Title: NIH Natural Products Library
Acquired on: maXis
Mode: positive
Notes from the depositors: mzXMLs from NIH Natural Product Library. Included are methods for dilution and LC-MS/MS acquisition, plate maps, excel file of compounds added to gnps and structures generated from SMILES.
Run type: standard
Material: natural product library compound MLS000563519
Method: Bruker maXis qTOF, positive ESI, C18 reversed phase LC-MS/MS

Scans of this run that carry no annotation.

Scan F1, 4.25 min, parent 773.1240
387.1899 <100>, 342.1688 <50>, 231.1028 <30>, 388.1931 <22>, 370.1679 <14>, 409.1769 <12>, 314.1741 <12>, 129.1007 <9>, 300.1191 <9>, 232.1042 <8>
390.1290 <8>, 259.0968 <8>, 343.1752 <7>, 391.2095 <6>, 126.0920 <6>, 127.0895 <6>, 386.7777 <6>, 170.0691 <6>, 387.0440 <6>, 191.0377 <5>
369.1655 <5>, 369.2076 <5>, 383.1461 <5>, 125.0847 <5>, 124.0731 <5>, 218.0972 <5>, 307.9925 <5>, 108.1158 <5>, 260.1434 <5>, 330.9624 <5>
119.0188 <5>, 135.9349 <5>, 357.0300 <5>, 407.1865 <5>, 166.0699 <5>, 513.6259 <5>

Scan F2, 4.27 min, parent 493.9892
409.1731 <100>, 127.0903 <49>, 147.0430 <49>, 425.4925 <42>, 384.7021 <39>, 305.0620 <38>, 435.8761 <38>, 410.1788 <36>, 183.0465 <35>, 492.2738 <33>
125.0982 <32>, 441.2068 <32>, 272.1465 <32>, 407.9338 <32>, 294.1385 <31>, 443.1404 <31>, 307.0780 <29>, 175.1101 <27>, 467.1369 <27>, 231.0915 <27>
329.0318 <27>, 330.1121 <27>, 461.1596 <26>, 450.1141 <24>, 333.0876 <23>, 376.2121 <22>, 408.9917 <22>, 431.1644 <21>, 410.9744 <10>, 321.0160 <9>
145.8964 <8>, 159.1794 <4>

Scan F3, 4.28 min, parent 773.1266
387.1896 <100>, 342.1687 <37>, 388.1920 <35>, 409.1733 <18>, 389.1997 <13>, 231.0993 <11>, 300.1242 <9>, 259.0956 <8>, 370.1658 <8>, 315.1801 <8>
314.1770 <7>, 390.1415 <7>, 324.1794 <7>, 232.0999 <6>, 319.7796 <6>, 363.3490 <6>, 170.1048 <6>, 279.8435 <6>, 306.8930 <6>, 327.2289 <6>
391.1465 <6>, 691.0687 <6>, 217.0519 <6>, 411.1799 <5>, 528.1655 <5>, 112.0789 <5>, 340.3036 <5>, 387.9838 <5>, 246.8136 <5>, 299.2222 <5>
387.0124 <5>, 546.5781 <5>, 600.0856 <5>, 128.0965 <5>, 358.3095 <5>, 173.0957 <5>

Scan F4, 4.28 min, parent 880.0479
409.1718 <100>, 410.1721 <56>, 495.1656 <20>, 494.1575 <19>, 495.1346 <15>, 582.1339 <12>, 494.1100 <12>, 874.9699 <12>, 384.0853 <11>, 473.8495 <11>
362.9205 <10>, 431.1682 <10>, 156.9498 <10>, 256.8282 <10>, 304.1899 <10>, 840.6206 <10>, 109.9738 <9>, 124.0806 <9>, 345.0527 <9>, 426.1328 <9>
459.1228 <9>, 491.2583 <9>, 687.7921 <9>, 510.0459 <9>, 582.0282 <9>, 709.2902 <9>, 727.6682 <9>, 497.2139 <9>, 666.7996 <9>, 107.9637 <8>
407.4272 <8>, 488.1269 <8>, 493.1216 <8>, 657.3205 <8>, 733.0930 <8>, 381.0722 <8>

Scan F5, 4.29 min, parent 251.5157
231.0896 <100>, 183.0458 <85>, 132.0460 <69>, 185.0571 <69>, 114.0367 <61>, 159.0713 <60>, 165.0505 <60>, 189.0883 <58>, 111.0911 <57>, 245.0750 <57>
211.0247 <54>, 147.0308 <53>, 155.9913 <53>, 213.0824 <52>, 137.0439 <51>, 175.0125 <51>, 115.0528 <49>, 190.0650 <47>, 201.0126 <47>, 175.0389 <46>
180.0883 <46>, 201.0578 <46>, 227.0249 <46>, 133.0611 <45>, 145.0705 <45>, 226.0847 <45>, 102.0447 <44>, 115.9619 <44>, 139.0010 <44>, 139.0221 <44>
209.0977 <43>, 144.0511 <42>, 219.1034 <42>, 136.0067 <41>, 174.0765 <41>, 172.0212 <40>

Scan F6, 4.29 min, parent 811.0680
425.1474 <100>, 409.1720 <53>, 258.0480 <33>, 599.7492 <27>, 539.1724 <27>, 321.1656 <26>, 576.0847 <26>, 429.2610 <26>, 319.9362 <25>, 521.1859 <24>
387.1925 <23>, 422.8115 <23>, 426.1588 <23>, 292.9346 <22>, 424.1548 <22>, 508.1463 <22>, 177.8093 <22>, 251.0938 <22>, 342.1676 <22>, 406.1550 <22>
427.1350 <22>, 554.0623 <22>, 642.2478 <22>, 261.1167 <21>, 288.9085 <19>, 163.0748 <19>, 384.1399 <19>, 437.9184 <19>, 542.0415 <18>, 428.2225 <18>
639.0037 <18>, 701.2930 <18>, 411.1758 <17>, 454.9276 <16>, 637.0179 <16>, 321.1299 <16>

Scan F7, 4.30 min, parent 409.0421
183.0441 <100>, 149.0666 <76>, 232.1030 <66>, 231.0932 <59>, 184.0440 <53>, 259.0931 <51>, 165.0350 <49>, 167.0483 <47>, 146.0117 <44>, 224.0786 <41>
133.0427 <39>, 193.0948 <37>, 155.0580 <36>, 201.0538 <35>, 229.0806 <35>, 369.1805 <35>, 148.0340 <34>, 210.0716 <34>, 172.0864 <34>, 181.0324 <34>
219.0650 <34>, 257.0450 <33>, 148.0776 <32>, 161.1211 <31>, 185.0633 <31>, 129.1009 <31>, 197.0284 <31>, 269.0510 <31>, 112.0704 <30>, 180.9092 <30>
172.0277 <29>, 182.0236 <29>, 304.0232 <29>, 343.1844 <29>, 189.9799 <29>, 207.0479 <29>

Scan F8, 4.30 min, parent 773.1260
387.1908 <100>, 388.1945 <22>, 342.1693 <20>, 231.1014 <16>, 127.0855 <12>, 370.1617 <12>, 314.1712 <6>, 300.1194 <5>, 389.1972 <5>, 259.0933 <5>
343.1718 <5>, 112.0746 <4>, 409.1743 <3>, 170.1060 <3>

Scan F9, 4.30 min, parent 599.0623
409.1690 <100>, 231.0997 <97>, 406.1608 <79>, 443.1481 <77>, 425.1346 <67>, 387.1918 <57>, 461.1635 <54>, 407.1556 <47>, 342.1732 <45>, 127.0853 <42>
406.6535 <42>, 343.1698 <41>, 301.0461 <30>, 177.0775 <29>, 441.1368 <29>, 112.0797 <27>, 444.1521 <27>, 213.0766 <26>, 203.1051 <26>, 172.0238 <25>
190.0869 <23>, 333.4034 <23>, 403.9435 <23>, 128.9765 <22>, 201.0572 <22>, 210.0860 <22>, 314.1772 <22>, 351.0939 <22>, 441.6664 <22>, 138.0172 <22>
149.0674 <22>, 173.0643 <22>, 222.0807 <22>, 462.1629 <22>, 141.1019 <21>, 167.0483 <21>

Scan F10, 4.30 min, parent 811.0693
425.1481 <100>, 426.1463 <82>, 504.0136 <28>, 406.1757 <27>, 475.2000 <27>, 277.0570 <23>, 408.1747 <23>, 419.3236 <22>, 132.1100 <21>, 403.1399 <21>
425.2161 <21>, 796.3368 <21>, 391.4572 <20>, 406.1545 <20>, 660.1452 <20>, 406.1599 <20>, 409.1790 <20>, 291.7499 <19>, 290.1242 <19>, 421.8788 <19>
457.1546 <19>, 461.1336 <18>, 624.9294 <18>, 232.1090 <18>, 159.9611 <17>, 471.1455 <17>, 443.1819 <16>, 262.0728 <16>, 410.1699 <16>, 277.1167 <15>
441.1312 <15>, 427.1494 <15>, 599.2472 <14>, 222.9737 <13>, 425.9602 <12>, 428.3634 <12>

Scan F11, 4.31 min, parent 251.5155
183.0478 <100>, 201.0719 <98>, 208.0811 <84>, 219.1006 <63>, 204.0660 <53>, 188.0667 <52>, 190.0705 <51>, 187.0533 <48>, 128.0042 <47>, 155.0679 <47>
175.0558 <47>, 231.0914 <47>, 109.0791 <47>, 109.9925 <46>, 202.0637 <46>, 209.0143 <45>, 235.0260 <45>, 178.0695 <44>, 131.0507 <43>, 203.0891 <43>
156.0608 <42>, 161.0630 <42>, 168.0298 <42>, 112.0750 <41>, 119.0469 <41>, 132.0551 <41>, 157.0987 <41>, 185.0626 <41>, 199.0675 <41>, 237.0165 <41>
139.9976 <40>, 151.9976 <40>, 152.0663 <40>, 155.0307 <40>, 165.0438 <40>, 213.0475 <40>

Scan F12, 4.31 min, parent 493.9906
409.1736 <100>, 113.0950 <51>, 406.1506 <46>, 173.1010 <45>, 258.0544 <45>, 310.0705 <45>, 492.2777 <44>, 233.1016 <43>, 126.0906 <41>, 411.1839 <41>
159.9863 <40>, 263.0209 <40>, 215.1297 <39>, 365.1989 <38>, 431.1434 <38>, 426.1410 <36>, 192.0374 <34>, 112.0729 <33>, 403.0999 <33>, 408.8947 <33>
448.1060 <33>, 202.9190 <32>, 302.1937 <32>, 470.9944 <32>, 193.0233 <31>, 127.0871 <30>, 378.0554 <30>, 253.0465 <29>, 367.0650 <29>, 463.1530 <29>
492.3087 <29>, 455.1568 <29>, 461.1720 <28>, 272.1298 <26>, 460.1212 <26>, 491.3130 <25>

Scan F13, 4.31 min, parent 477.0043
409.1737 <100>, 179.0828 <39>, 159.0160 <35>, 113.0865 <32>, 172.0447 <31>, 259.0849 <31>, 377.1079 <31>, 342.1688 <30>, 426.1281 <29>, 458.1494 <28>
281.1735 <26>, 297.1429 <26>, 318.0806 <26>, 431.1599 <26>, 149.0674 <25>, 218.0970 <25>, 410.1675 <24>, 475.1154 <24>, 304.0093 <22>, 295.1119 <22>
338.1152 <21>, 413.1638 <21>, 457.1759 <21>, 439.1144 <20>, 430.1604 <19>, 411.1516 <17>, 475.1848 <17>, 462.1898 <17>, 441.1270 <16>, 331.0454 <13>
459.5536 <13>, 240.0473 <12>, 435.0118 <11>, 461.4157 <8>, 461.6508 <8>

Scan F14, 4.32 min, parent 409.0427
231.1011 <100>, 369.1808 <92>, 183.0375 <84>, 141.1058 <69>, 240.0830 <69>, 149.0664 <68>, 96.0809 <63>, 159.0664 <59>, 315.2581 <58>, 165.0308 <57>
173.0540 <57>, 200.0911 <57>, 128.0903 <56>, 222.0716 <56>, 272.2285 <56>, 370.1834 <56>, 108.0144 <55>, 326.0709 <55>, 112.0767 <54>, 183.0609 <54>
187.0853 <54>, 259.1288 <53>, 179.0723 <52>, 201.1595 <52>, 175.1085 <51>, 342.1684 <51>, 127.0859 <49>, 174.0451 <49>, 182.0596 <49>, 201.0543 <49>
227.0250 <49>, 154.9689 <48>, 259.0891 <47>, 101.9383 <44>, 143.0616 <44>, 253.1069 <44>

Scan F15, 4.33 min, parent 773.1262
387.1916 <100>, 388.1924 <36>, 342.1712 <30>, 231.1020 <25>, 343.1728 <17>, 127.0877 <16>, 370.1624 <13>, 314.1725 <11>, 300.1246 <11>, 409.1714 <10>
259.0952 <10>, 169.0981 <8>, 96.0810 <7>, 141.1009 <6>, 344.1732 <6>, 389.1876 <6>, 232.1074 <6>, 276.1228 <5>, 288.1161 <5>, 190.0706 <4>
228.8550 <4>, 218.0977 <4>, 299.3153 <4>, 299.1397 <4>, 363.0382 <4>, 389.2220 <4>, 112.0772 <4>, 219.1065 <4>, 100.8800 <4>, 367.7329 <4>
103.8927 <4>, 127.1059 <4>, 128.0954 <4>, 353.1513 <4>, 558.6210 <4>, 129.1059 <3>

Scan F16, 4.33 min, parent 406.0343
231.0887 <100>, 167.0499 <40>, 127.0872 <37>, 232.1061 <34>, 145.0299 <31>, 278.8092 <31>, 155.0879 <31>, 125.0826 <30>, 342.1661 <30>, 183.0444 <29>
208.0775 <26>, 184.0630 <25>, 181.0298 <25>, 189.0908 <24>, 355.1034 <24>, 119.0796 <24>, 293.0949 <24>, 131.0463 <23>, 149.0656 <23>, 154.0165 <23>
222.1751 <23>, 283.0993 <23>, 331.1000 <23>, 343.1773 <23>, 111.8477 <22>, 142.0113 <22>, 158.0564 <22>, 178.0404 <22>, 143.0854 <22>, 201.0616 <22>
96.0767 <21>, 161.0581 <21>, 169.0946 <21>, 136.0091 <21>, 165.0343 <21>, 185.0584 <21>

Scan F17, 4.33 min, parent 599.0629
409.1727 <100>, 406.1656 <40>, 406.6645 <40>, 425.1375 <28>, 441.1289 <28>, 255.0800 <28>, 367.1187 <28>, 102.0689 <26>, 183.0438 <26>, 112.0772 <25>
173.1770 <25>, 231.2276 <25>, 342.1642 <25>, 363.1407 <24>, 124.0785 <23>, 566.3243 <23>, 277.1235 <22>, 260.0920 <22>, 240.9580 <21>, 311.1757 <21>
231.1126 <21>, 191.0686 <20>, 370.1522 <20>, 447.1457 <20>, 214.1443 <19>, 410.1650 <19>, 247.0389 <19>, 537.1274 <19>, 289.1963 <18>, 408.1790 <18>
426.1372 <18>, 461.1767 <18>, 470.9256 <18>, 343.1110 <18>, 444.1548 <17>, 595.8421 <17>

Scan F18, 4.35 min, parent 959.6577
409.2026 <100>, 409.1743 <91>, 494.1614 <52>, 957.9523 <51>, 256.2068 <45>, 213.0972 <44>, 624.0996 <43>, 740.0588 <42>, 323.1879 <41>, 364.0858 <38>
357.2069 <37>, 694.9361 <35>, 289.2202 <33>, 448.0940 <33>, 505.2080 <33>, 347.9205 <32>, 288.9156 <31>, 339.7755 <31>, 247.0328 <30>, 335.1177 <30>
348.0950 <30>, 445.2126 <30>, 606.8676 <30>, 812.1585 <30>, 376.4246 <29>, 410.1842 <29>, 411.1683 <29>, 644.1161 <29>, 220.9369 <29>, 313.1802 <29>
371.1569 <29>, 623.1155 <29>, 904.9299 <29>, 937.7382 <29>, 479.1024 <28>, 491.5280 <28>

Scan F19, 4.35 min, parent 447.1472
147.0768 <100>, 182.1456 <100>, 445.2126 <96>, 444.1508 <88>, 273.0864 <80>, 226.9622 <78>, 262.9050 <76>, 253.0405 <72>, 283.9138 <68>, 150.8614 <64>
260.1306 <62>, 163.0750 <50>, 445.2883 <48>

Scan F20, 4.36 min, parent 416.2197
398.3395 <100>, 197.1293 <69>, 396.2726 <66>, 140.0237 <65>, 254.2006 <64>, 222.0774 <62>, 175.0364 <60>, 265.1948 <58>, 98.0991 <56>, 143.0902 <55>
218.0590 <55>, 331.2197 <53>, 328.2309 <52>, 253.2020 <51>, 119.0905 <49>, 253.1039 <48>, 157.9035 <44>, 245.2374 <44>, 135.0014 <40>, 412.9581 <40>
352.8867 <32>, 287.0479 <31>, 245.0722 <27>

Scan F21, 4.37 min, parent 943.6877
755.7500 <100>, 666.8820 <98>, 442.4868 <94>, 525.7167 <83>, 566.9448 <83>, 187.0615 <81>, 381.2044 <81>, 409.1689 <81>, 453.5110 <81>, 437.8185 <79>
376.9226 <77>, 600.7343 <77>, 410.1717 <74>, 575.7696 <72>, 601.7397 <72>, 751.9740 <70>, 914.4255 <70>, 226.9470 <64>, 684.9713 <62>, 695.7752 <62>
690.6817 <60>, 735.0800 <60>, 478.1354 <57>, 746.7980 <57>, 356.8643 <55>, 576.9307 <55>, 658.2242 <55>, 839.6805 <55>, 638.6215 <51>, 505.1941 <49>
520.7772 <49>, 605.1914 <49>, 711.9962 <49>, 582.7151 <47>, 498.7729 <43>, 652.2533 <43>

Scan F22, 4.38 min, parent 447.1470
445.2752 <100>, 199.0816 <98>, 362.1323 <98>, 353.0471 <91>, 179.9896 <89>, 405.2849 <89>, 227.1269 <82>, 294.9923 <77>, 187.9827 <75>, 310.3230 <75>
363.1898 <75>, 444.9561 <59>, 115.0848 <57>, 236.9645 <43>, 295.1154 <39>, 156.9797 <30>

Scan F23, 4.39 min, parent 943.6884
603.6941 <100>, 407.1019 <94>, 597.8840 <94>, 409.1686 <92>, 546.8574 <88>, 236.1655 <86>, 312.9546 <80>, 659.8795 <80>, 666.1677 <78>, 687.6512 <78>
363.0532 <76>, 919.6026 <68>, 451.2758 <64>, 355.1782 <60>, 608.8102 <60>, 252.1324 <56>, 533.7422 <56>, 783.0539 <56>, 525.1829 <54>, 622.9211 <54>
320.3921 <52>, 421.2374 <50>, 744.6946 <50>, 810.0944 <48>, 704.9662 <42>, 645.8239 <36>, 536.7905 <24>, 891.8528 <22>, 459.4727 <10>, 696.7362 <10>

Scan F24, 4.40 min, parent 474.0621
239.0565 <100>, 213.0853 <27>, 135.0746 <26>, 240.0624 <25>, 352.8639 <25>, 390.1719 <24>, 156.9797 <23>, 139.0479 <22>, 323.1195 <21>, 304.1205 <20>
204.0604 <19>, 204.0263 <18>, 129.0647 <17>, 315.1236 <17>, 267.1135 <16>, 344.1106 <16>, 325.1154 <16>, 258.1152 <15>, 443.1568 <15>, 363.2201 <14>
391.1542 <14>, 390.1393 <13>, 263.0565 <11>, 322.8549 <10>, 275.0466 <9>, 239.1047 <8>, 324.1651 <7>, 281.7579 <7>, 387.6940 <7>

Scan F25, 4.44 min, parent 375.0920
131.0895 <100>, 150.0605 <50>, 237.9059 <50>, 145.1041 <49>, 247.1545 <49>, 137.1417 <47>, 182.1086 <47>, 164.9406 <45>, 279.0550 <45>, 99.0017 <42>
95.0846 <40>, 198.1391 <39>, 133.0611 <38>, 188.1164 <38>, 211.1085 <38>, 346.1515 <37>, 362.0981 <37>, 185.1283 <36>, 217.1486 <36>, 123.0430 <35>
167.0844 <34>, 292.9993 <33>, 143.0853 <31>, 280.0899 <29>, 357.2102 <27>, 313.1975 <22>, 293.1424 <9>, 125.0335 <5>

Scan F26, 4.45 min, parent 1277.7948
943.9891 <100>, 357.2031 <68>, 945.0186 <33>, 359.2029 <28>, 363.0038 <23>, 358.2005 <22>, 1057.2859 <21>, 376.2273 <20>, 423.0406 <20>, 377.2162 <20>
375.2292 <19>, 485.2684 <19>, 357.2445 <19>, 885.1133 <18>, 374.1763 <17>, 868.9048 <17>, 239.7267 <17>, 419.1607 <16>, 529.1218 <16>, 856.6807 <16>
311.1438 <16>, 410.1555 <16>, 944.1273 <16>, 605.0982 <15>, 419.0955 <15>, 538.9321 <15>, 543.0892 <15>, 866.0325 <15>, 945.9977 <15>, 819.3939 <15>
1251.6407 <15>, 192.9514 <14>, 917.9132 <14>, 933.2384 <14>, 1155.3489 <14>, 1259.1792 <14>

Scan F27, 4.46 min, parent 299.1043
133.1017 <100>, 131.0859 <97>, 157.0954 <93>, 105.0721 <83>, 142.0777 <80>, 169.1024 <71>, 224.1612 <65>, 117.0711 <60>, 177.1651 <60>, 189.0782 <58>
145.1032 <56>, 215.0770 <56>, 185.1339 <55>, 182.1052 <53>, 186.1372 <53>, 128.0652 <51>, 133.0658 <51>, 284.0612 <51>, 155.0779 <48>, 159.1166 <47>
178.0855 <47>, 187.1078 <47>, 110.1095 <46>, 129.0720 <46>, 171.1137 <46>, 211.1449 <46>, 173.1299 <45>, 95.0885 <44>, 119.0851 <44>, 179.0883 <44>
135.1285 <43>, 221.1203 <43>, 244.1818 <43>, 110.9800 <42>, 122.1066 <42>, 183.0249 <42>

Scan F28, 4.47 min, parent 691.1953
357.2015 <100>, 358.2057 <34>, 376.2119 <17>, 375.2122 <10>, 131.0235 <5>, 109.1031 <5>, 671.3509 <5>, 292.9688 <5>, 347.0930 <5>, 357.1363 <5>
280.9768 <4>, 380.0785 <4>, 361.1989 <4>, 133.0956 <4>, 182.9038 <4>, 246.0233 <4>, 308.0553 <4>, 155.0457 <4>, 197.1376 <4>, 199.1350 <4>
201.1624 <4>, 356.8683 <4>, 448.1148 <4>, 521.0999 <4>, 135.8676 <4>, 197.1795 <4>, 220.9355 <4>, 229.1170 <4>, 248.8817 <4>, 502.1386 <4>
519.1526 <4>, 359.2019 <4>, 391.1701 <4>, 187.1541 <4>, 209.1094 <4>, 288.7396 <4>

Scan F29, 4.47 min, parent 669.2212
299.1976 <100>, 147.1173 <94>, 125.0568 <77>, 119.0859 <61>, 185.1280 <54>, 117.0671 <54>, 282.1858 <53>, 159.1166 <51>, 253.1927 <51>, 197.1332 <49>
145.0961 <45>, 255.2106 <43>, 317.2144 <42>, 156.1008 <42>, 211.1452 <40>, 212.1626 <39>, 191.1021 <37>, 107.0901 <36>, 227.1810 <34>, 254.0958 <34>
254.1981 <34>, 413.0388 <34>, 179.0856 <34>, 215.1395 <33>, 121.0992 <32>, 164.1543 <32>, 124.0076 <31>, 151.0814 <31>, 186.1372 <31>, 338.0996 <31>
419.8825 <31>, 165.1222 <31>, 281.1863 <30>, 105.0694 <30>, 219.1418 <30>, 106.0829 <29>

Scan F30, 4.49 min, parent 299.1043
158.1076 <100>, 105.0672 <86>, 197.1347 <85>, 253.1975 <70>, 131.0850 <64>, 239.1479 <64>, 241.1557 <62>, 193.1036 <61>, 125.0536 <59>, 173.1342 <57>
135.0420 <55>, 167.0881 <53>, 157.1019 <52>, 197.0928 <52>, 269.0949 <52>, 159.1165 <51>, 196.1189 <51>, 240.1153 <51>, 118.0831 <46>, 130.0706 <46>
117.0722 <45>, 133.0980 <45>, 145.0963 <45>, 158.0688 <44>, 170.1106 <44>, 136.9787 <43>, 143.0850 <43>, 144.0536 <43>, 211.1549 <43>, 119.0839 <42>
123.1182 <42>, 153.0719 <42>, 215.1473 <41>, 187.1105 <40>, 196.0882 <40>, 128.0639 <39>

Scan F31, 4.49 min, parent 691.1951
357.2030 <100>, 358.2049 <26>, 375.2106 <17>, 647.8438 <4>, 454.1343 <4>, 359.2055 <3>, 221.9348 <3>, 357.4361 <3>, 689.3957 <3>, 185.1040 <3>
357.1126 <3>, 110.8438 <3>

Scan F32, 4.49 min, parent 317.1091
131.0833 <100>, 145.1067 <79>, 182.1106 <73>, 115.0536 <58>, 117.0732 <45>, 142.8117 <44>, 123.1204 <41>, 129.0661 <41>, 118.0761 <40>, 105.0728 <39>
153.0719 <39>, 106.0747 <37>, 98.9721 <36>, 130.0743 <36>, 149.1293 <36>, 157.1027 <36>, 165.0659 <36>, 111.0534 <36>, 201.1223 <36>, 155.0955 <35>
181.0084 <35>, 143.1020 <34>, 95.9035 <33>, 107.0918 <33>, 121.0967 <33>, 142.0706 <33>, 243.1348 <33>, 191.0322 <32>, 128.0718 <31>, 175.0705 <31>
175.1127 <31>, 169.9263 <30>, 183.1105 <30>, 119.0844 <30>, 173.1351 <29>, 187.1405 <29>

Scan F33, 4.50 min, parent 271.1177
145.0993 <100>, 263.0985 <69>, 119.0139 <68>, 131.0836 <66>, 117.0700 <64>, 223.0968 <60>, 174.0634 <59>, 109.1010 <53>, 159.1199 <53>, 128.0718 <52>
135.0406 <51>, 110.9737 <47>, 100.0442 <46>, 105.0543 <46>, 121.0379 <46>, 252.0440 <46>, 196.0854 <45>, 141.0718 <44>, 193.0207 <44>, 231.0430 <44>
165.0301 <43>, 179.0376 <43>, 138.1131 <42>, 183.1186 <42>, 95.0895 <41>, 106.0173 <41>, 104.0205 <41>, 123.0100 <41>, 139.0832 <41>, 152.0173 <41>
223.0273 <41>, 161.0959 <40>, 155.0036 <39>, 180.0029 <39>, 105.0726 <38>, 149.0529 <38>

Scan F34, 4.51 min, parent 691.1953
357.2031 <100>, 358.2059 <25>, 375.2132 <16>, 376.2171 <5>, 359.2119 <4>

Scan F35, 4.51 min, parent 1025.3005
357.2020 <100>, 358.2065 <29>, 375.2144 <19>, 376.2173 <5>, 359.2088 <5>

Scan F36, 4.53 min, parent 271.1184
196.0937 <100>, 135.1168 <87>, 139.0408 <82>, 131.0849 <57>, 120.0529 <55>, 150.0483 <55>, 156.0956 <54>, 160.0643 <53>, 156.0608 <50>, 123.0275 <49>
140.0330 <49>, 135.0336 <47>, 168.0582 <46>, 180.0028 <46>, 209.0862 <46>, 117.0639 <45>, 186.1316 <45>, 211.0362 <45>, 134.0662 <44>, 135.1330 <44>
215.0275 <44>, 149.0576 <44>, 156.9871 <44>, 220.0412 <44>, 147.1188 <42>, 148.0461 <42>, 161.0968 <42>, 172.1256 <42>, 173.1376 <42>, 183.0444 <42>
105.0690 <41>, 142.0776 <41>, 239.0246 <40>, 109.0511 <39>, 175.0678 <39>, 201.0411 <39>

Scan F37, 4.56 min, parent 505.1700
131.1328 <100>, 299.6974 <100>, 157.0869 <90>, 276.9014 <88>, 297.9085 <88>, 342.8789 <88>, 447.4449 <88>, 221.1645 <87>, 423.0571 <87>, 475.3714 <87>
173.0827 <85>, 231.1639 <85>, 287.8810 <83>, 357.1877 <83>, 450.9460 <83>, 221.9140 <81>, 154.0954 <77>, 379.2406 <77>, 155.0506 <75>, 312.8419 <75>
424.0934 <75>, 275.3074 <73>, 135.0012 <65>, 159.1466 <65>, 447.2933 <65>, 497.2938 <65>, 323.8713 <63>, 329.1074 <63>, 227.1868 <60>, 191.1064 <56>
369.8769 <56>, 366.8210 <54>, 327.0597 <52>, 295.2145 <50>, 397.1681 <50>, 425.0694 <48>

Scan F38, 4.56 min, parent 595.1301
261.1084 <100>, 250.1719 <32>, 262.1081 <29>, 466.0703 <27>, 250.8415 <23>, 439.5359 <20>, 495.4934 <20>, 442.9515 <19>, 143.9651 <19>, 122.0846 <18>
249.1799 <18>, 404.8441 <18>, 424.8848 <18>, 577.2795 <17>, 342.0977 <16>, 353.1855 <16>, 366.1543 <16>, 440.9683 <16>, 593.3975 <16>, 405.7537 <15>
405.1486 <14>, 575.2260 <12>, 322.2043 <11>, 466.8957 <10>, 258.1311 <9>, 298.9812 <8>, 576.2853 <8>, 438.8643 <6>, 234.9558 <4>

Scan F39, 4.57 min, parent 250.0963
192.0778 <100>, 191.0758 <81>, 171.0047 <61>, 165.0684 <57>, 179.0722 <50>, 146.0598 <50>, 232.1181 <48>, 119.0513 <46>, 119.0817 <43>, 193.0897 <43>
218.0764 <43>, 234.1207 <43>, 142.0753 <42>, 220.0737 <38>, 161.0630 <37>, 190.9688 <37>, 237.0686 <35>, 180.9066 <34>, 142.9425 <33>, 211.0507 <32>
234.9467 <32>, 222.0919 <31>, 148.1188 <30>, 165.0249 <29>, 128.0470 <28>, 148.0437 <18>, 152.8060 <5>

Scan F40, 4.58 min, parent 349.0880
145.0969 <100>, 272.9710 <56>, 157.1034 <55>, 161.1490 <53>, 136.0717 <52>, 219.9143 <50>, 258.9440 <50>, 267.1820 <49>, 181.1074 <48>, 95.0652 <47>
129.0673 <45>, 147.1225 <45>, 133.0689 <44>, 155.0853 <42>, 165.0633 <42>, 198.1055 <42>, 185.1252 <41>, 131.0918 <40>, 205.0880 <40>, 105.0706 <39>
159.0763 <39>, 237.0135 <38>, 121.1036 <38>, 103.0525 <37>, 124.0075 <37>, 143.0806 <37>, 225.1545 <37>, 256.0059 <36>, 119.0839 <35>, 95.1002 <33>
290.0768 <32>, 151.8701 <31>, 171.0828 <31>, 167.0870 <30>, 249.1674 <30>, 347.1632 <30>
